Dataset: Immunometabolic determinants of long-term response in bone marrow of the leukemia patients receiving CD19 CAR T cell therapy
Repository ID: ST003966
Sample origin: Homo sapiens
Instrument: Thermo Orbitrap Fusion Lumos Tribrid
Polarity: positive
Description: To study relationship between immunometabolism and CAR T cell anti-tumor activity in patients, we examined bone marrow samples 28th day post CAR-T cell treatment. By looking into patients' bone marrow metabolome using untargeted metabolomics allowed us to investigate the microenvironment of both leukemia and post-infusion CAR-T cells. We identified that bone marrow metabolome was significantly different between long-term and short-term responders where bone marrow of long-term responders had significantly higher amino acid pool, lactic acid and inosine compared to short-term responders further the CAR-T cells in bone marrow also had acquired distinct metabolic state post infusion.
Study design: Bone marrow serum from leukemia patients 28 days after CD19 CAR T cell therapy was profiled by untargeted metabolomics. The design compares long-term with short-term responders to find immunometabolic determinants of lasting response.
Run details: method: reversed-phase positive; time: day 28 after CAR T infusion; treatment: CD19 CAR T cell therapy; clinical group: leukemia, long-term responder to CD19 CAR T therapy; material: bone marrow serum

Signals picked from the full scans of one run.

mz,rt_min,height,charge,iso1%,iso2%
552.8867,8.67,1.1e6,-,-,-
508.3585,8.68,1.6e6,2,62,-
574.4165,8.68,1.4e6,1,36,-
486.3452,8.68,1.4e6,2,65,-
357.2788,8.68,1.3e6,1,23,-
464.3323,8.68,1.3e6,-,-,-
618.4427,8.68,9.6e5,-,-,-
269.2111,8.68,8.8e5,-,-,-
387.2531,8.69,3.1e6,-,-,-
530.3901,8.69,1.8e6,1,28,-
178.2875,8.69,1.0e6,-,-,-
355.2633,8.70,1.4e6,-,-,-
442.3194,8.70,8.6e5,2,43,-
477.8322,8.70,8.1e5,2,58,-
464.8339,8.70,8.3e5,-,-,-
442.3376,8.72,2.5e6,1,25,-
486.3637,8.72,2.0e6,1,31,-
398.3113,8.72,1.9e6,-,-,-
330.2462,8.72,1.7e6,-,-,-
778.5517,8.72,1.2e6,1,38,-
223.0638,8.73,2.7e6,-,-,-
822.5779,8.73,1.0e6,-,-,-
615.3150,8.73,1.0e6,-,-,-
111.0202,8.74,5.1e6,-,-,-
255.1592,8.74,2.3e6,-,-,-
257.1931,8.76,3.5e6,-,-,-
713.4842,8.76,1.3e6,2,71,-
691.4709,8.76,1.2e6,2,75,-
735.4970,8.76,9.5e5,-,-,-
478.1975,8.76,8.6e5,-,-,-
690.5002,8.76,8.5e5,-,-,-
544.3695,8.76,8.4e5,-,-,-
100.5099,8.77,3.2e6,-,-,-
647.4451,8.77,2.8e6,-,-,-
669.4586,8.77,2.1e6,2,59,-
350.6684,8.77,2.0e6,-,-,-
583.2547,8.77,1.8e6,-,-,-
700.3291,8.77,1.8e6,-,-,-
102.0338,8.77,1.4e6,-,-,-
734.5264,8.77,1.4e6,-,-,-
